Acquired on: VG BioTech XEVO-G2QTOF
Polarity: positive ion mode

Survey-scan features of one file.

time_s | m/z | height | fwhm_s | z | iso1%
284 | 834.301 | 3.3e2 | 4 | - | -
284 | 463.125 | 1.5e2 | 2 | - | -
285 | 620.254 | 4.5e2 | 5 | 1 | 48
285 | 209.153 | 3.7e2 | 4 | - | -
285 | 593.163 | 2.2e2 | 4 | - | -
285 | 820.286 | 1.6e2 | 2 | - | -
285 | 195.140 | 1.5e2 | 3 | - | -
285 | 511.195 | 1.3e2 | 2 | - | -
285 | 153.127 | 1.2e2 | 10 | - | -
285 | 877.778 | 2.8e2 | 8 | - | -
285 | 739.354 | 2.1e2 | 3 | - | -
285 | 1010.902 | 1.5e2 | 3 | - | -
285 | 139.986 | 1.3e2 | 2 | - | -
285 | 199.988 | 1.2e2 | 4 | - | -
286 | 635.246 | 1.6e2 | 8 | - | -
286 | 1342.533 | 1.4e2 | 2 | - | -
286 | 467.236 | 1.3e2 | 7 | - | -
286 | 611.189 | 3.6e2 | 6 | - | -
286 | 635.222 | 1.8e2 | 4 | - | -
286 | 821.267 | 1.8e2 | 4 | - | -
286 | 607.143 | 1.8e2 | 14 | - | -
286 | 450.111 | 1.6e2 | 10 | - | -
286 | 427.157 | 1.4e2 | 8 | - | -
286 | 195.992 | 1.2e2 | 2 | - | -
287 | 509.198 | 3.1e2 | 6 | - | -
287 | 820.313 | 2.4e2 | 6 | - | -
287 | 662.227 | 2.3e2 | 8 | - | -
287 | 513.205 | 1.5e2 | 6 | - | -
288 | 611.175 | 3.4e2 | 5 | - | -
288 | 186.955 | 3.3e2 | 7 | - | -
288 | 661.257 | 2.4e2 | 7 | - | -
288 | 1295.407 | 2.0e2 | 5 | - | -
288 | 625.157 | 4.2e2 | 4 | - | -
288 | 1230.429 | 3.0e2 | 5 | - | -
288 | 565.151 | 2.6e2 | 5 | - | -
288 | 169.977 | 2.4e2 | 9 | - | -
290 | 762.255 | 2.2e2 | 6 | - | -
290 | 520.211 | 2.1e2 | 5 | - | -
290 | 439.241 | 1.7e2 | 4 | - | -
291 | 648.286 | 2.9e2 | 7 | - | -
291 | 568.224 | 1.9e2 | 5 | - | -
291 | 449.246 | 1.8e2 | 5 | - | -
292 | 818.299 | 3.6e2 | 3 | - | -
292 | 818.259 | 2.7e2 | 4 | 1 | 64
292 | 467.229 | 2.2e2 | 7 | - | -
292 | 691.224 | 2.2e2 | 7 | - | -
292 | 809.318 | 1.3e2 | 4 | - | -
292 | 211.134 | 1.3e2 | 6 | - | -
292 | 457.210 | 3.6e2 | 2 | - | -
292 | 1230.390 | 1.9e2 | 5 | - | -
293 | 457.194 | 2.0e2 | 10 | - | -
293 | 182.986 | 1.7e2 | 8 | - | -
293 | 128.945 | 1.4e2 | 3 | - | -
293 | 188.961 | 1.4e2 | 3 | - | -
294 | 808.325 | 3.8e2 | 4 | - | -
294 | 779.278 | 1.9e2 | 3 | - | -
294 | 631.203 | 2.9e2 | 3 | - | -
294 | 611.177 | 1.7e2 | 6 | - | -
294 | 186.950 | 1.3e2 | 5 | - | -
295 | 483.203 | 4.1e2 | 4 | - | -
295 | 651.224 | 3.8e2 | 5 | - | -
295 | 359.277 | 2.6e2 | 2 | - | -
295 | 771.214 | 2.3e2 | 3 | - | -
295 | 627.168 | 1.3e2 | 7 | - | -
295 | 511.199 | 4.0e2 | 4 | 1 | 50
295 | 501.214 | 3.4e2 | 3 | - | -
295 | 483.213 | 2.9e2 | 3 | - | -
295 | 158.006 | 2.7e2 | 5 | - | -
295 | 130.007 | 2.9e2 | 5 | - | -
295 | 545.204 | 2.6e2 | 5 | - | -
295 | 689.255 | 1.8e2 | 6 | - | -
295 | 181.122 | 1.2e2 | 11 | - | -
296 | 618.239 | 4.6e2 | 4 | - | -
296 | 133.101 | 4.3e2 | 4 | - | -
296 | 163.038 | 4.0e2 | 8 | - | -
296 | 581.208 | 4.0e2 | 5 | - | -
296 | 209.153 | 3.9e2 | 10 | - | -
296 | 421.183 | 3.2e2 | 5 | - | -
296 | 629.191 | 2.6e2 | 4 | - | -
296 | 439.212 | 2.5e2 | 3 | - | -
296 | 495.174 | 2.5e2 | 3 | - | -
296 | 130.969 | 3.2e2 | 5 | - | -
296 | 440.194 | 3.0e2 | 4 | - | -
296 | 137.095 | 1.4e2 | 4 | - | -
298 | 130.966 | 4.5e2 | 8 | - | -
298 | 153.127 | 1.4e2 | 3 | - | -
298 | 169.121 | 1.2e2 | 6 | - | -
298 | 186.958 | 3.0e2 | 6 | - | -
298 | 836.302 | 1.5e2 | 4 | - | -
298 | 225.147 | 1.3e2 | 6 | - | -
299 | 839.329 | 2.2e2 | 5 | - | -
299 | 149.930 | 2.0e2 | 5 | - | -
299 | 678.244 | 1.9e2 | 5 | - | -
299 | 102.033 | 1.4e2 | 3 | - | -
299 | 648.284 | 1.3e2 | 2 | - | -
299 | 211.171 | 1.7e2 | 2 | - | -
299 | 177.052 | 1.3e2 | 6 | - | -
300 | 110.020 | 4.0e2 | 5 | - | -
300 | 355.107 | 2.0e2 | 5 | - | -
300 | 680.271 | 1.3e2 | 1 | - | -
300 | 630.285 | 3.8e2 | 2 | - | -
300 | 128.949 | 2.6e2 | 4 | - | -
300 | 130.010 | 2.5e2 | 2 | - | -
300 | 449.118 | 2.1e2 | 3 | - | -
300 | 90.506 | 1.6e2 | 2 | - | -
300 | 199.988 | 1.6e2 | 5 | - | -
300 | 533.187 | 2.2e2 | 4 | - | -
300 | 143.038 | 1.9e2 | 11 | - | -
300 | 182.984 | 1.8e2 | 4 | - | -
300 | 678.266 | 1.5e2 | 2 | - | -
300 | 188.952 | 1.3e2 | 1 | - | -
300 | 154.986 | 1.2e2 | 2 | - | -
300 | 835.265 | 3.5e2 | 2 | - | -
300 | 577.172 | 1.6e2 | 2 | - | -
300 | 459.217 | 1.6e2 | 3 | - | -
300 | 680.229 | 1.3e2 | 1 | - | -
300 | 834.243 | 4.0e2 | 1 | - | -
300 | 534.176 | 2.1e2 | 3 | - | -
300 | 171.992 | 1.8e2 | 8 | - | -
301 | 662.233 | 3.2e2 | 1 | - | -
301 | 805.285 | 2.2e2 | 2 | - | -
301 | 565.202 | 1.7e2 | 6 | - | -
301 | 253.184 | 1.2e2 | 1 | - | -
301 | 112.018 | 4.2e2 | 7 | - | -
301 | 533.175 | 2.6e2 | 4 | - | -
301 | 648.227 | 1.7e2 | 2 | - | -
301 | 183.136 | 1.5e2 | 3 | - | -
301 | 510.199 | 1.7e2 | 1 | - | -
301 | 393.240 | 1.7e2 | 2 | - | -
302 | 563.190 | 3.2e2 | 3 | - | -
302 | 416.353 | 2.1e2 | 4 | - | -
302 | 171.151 | 1.8e2 | 2 | - | -
302 | 195.135 | 1.5e2 | 20 | - | -
302 | 764.139 | 1.4e2 | 12 | - | -
303 | 546.218 | 3.3e2 | 8 | - | -
303 | 581.207 | 3.0e2 | 8 | - | -
303 | 648.164 | 2.6e2 | 2 | - | -
303 | 209.153 | 2.5e2 | 8 | - | -
303 | 761.131 | 2.4e2 | 14 | - | -
303 | 337.270 | 1.7e2 | 11 | - | -
303 | 169.121 | 1.6e2 | 6 | - | -
303 | 181.119 | 1.5e2 | 11 | - | -
303 | 620.286 | 1.5e2 | 3 | - | -
303 | 393.313 | 1.4e2 | 3 | - | -
304 | 551.221 | 1.7e2 | 3 | - | -
304 | 147.929 | 1.6e2 | 11 | - | -
304 | 197.116 | 1.3e2 | 4 | - | -
304 | 139.111 | 1.3e2 | 16 | - | -
305 | 595.181 | 3.9e2 | 8 | - | -
305 | 720.104 | 1.7e2 | 10 | - | -
305 | 235.168 | 1.2e2 | 7 | - | -
307 | 591.132 | 2.7e2 | 9 | - | -
309 | 1213.282 | 3.0e2 | 4 | - | -
309 | 508.175 | 1.4e2 | 7 | - | -
309 | 521.191 | 1.4e2 | 7 | - | -
309 | 637.156 | 1.2e2 | 8 | - | -
310 | 550.197 | 2.0e2 | 14 | - | -
312 | 1020.384 | 1.9e2 | 11 | - | -
312 | 665.117 | 1.6e2 | 11 | - | -
313 | 670.211 | 4.5e2 | 9 | - | -
313 | 525.166 | 3.4e2 | 9 | - | -
316 | 190.958 | 1.3e2 | 20 | - | -
317 | 513.216 | 4.1e2 | 8 | - | -
317 | 1219.342 | 2.3e2 | 4 | - | -
317 | 627.159 | 1.8e2 | 11 | - | -
317 | 449.114 | 1.6e2 | 15 | - | -
317 | 463.223 | 1.2e2 | 11 | - | -
318 | 475.175 | 2.6e2 | 7 | - | -
318 | 449.191 | 2.6e2 | 4 | - | -
318 | 721.107 | 1.8e2 | 11 | - | -
318 | 1140.400 | 1.7e2 | 9 | - | -
318 | 1040.392 | 1.2e2 | 8 | - | -
319 | 195.141 | 1.9e2 | 28 | - | -
319 | 513.185 | 1.8e2 | 9 | - | -
319 | 163.043 | 1.7e2 | 22 | - | -
320 | 583.226 | 4.4e2 | 7 | 1 | 34
320 | 428.182 | 3.6e2 | 4 | - | -
320 | 573.140 | 3.2e2 | 8 | - | -
323 | 581.210 | 3.8e2 | 6 | - | -
323 | 725.360 | 2.7e2 | 5 | - | -
323 | 738.337 | 2.3e2 | 5 | - | -
323 | 441.300 | 2.1e2 | 5 | - | -
323 | 311.239 | 1.7e2 | 7 | - | -
323 | 719.331 | 1.7e2 | 5 | - | -
323 | 517.185 | 1.6e2 | 6 | - | -
323 | 596.183 | 1.4e2 | 6 | - | -
324 | 580.189 | 3.1e2 | 4 | - | -
324 | 169.087 | 2.9e2 | 11 | - | -
324 | 110.020 | 2.7e2 | 6 | - | -
324 | 186.957 | 1.4e2 | 3 | - | -
324 | 495.205 | 3.4e2 | 6 | - | -
324 | 112.017 | 2.4e2 | 5 | - | -
324 | 515.228 | 1.9e2 | 5 | - | -
324 | 396.197 | 1.6e2 | 6 | - | -
324 | 153.124 | 1.4e2 | 25 | - | -
324 | 147.931 | 1.2e2 | 7 | - | -
325 | 155.105 | 2.6e2 | 5 | - | -
325 | 567.225 | 2.5e2 | 2 | - | -
325 | 543.185 | 2.1e2 | 4 | - | -
325 | 171.149 | 1.7e2 | 17 | - | -
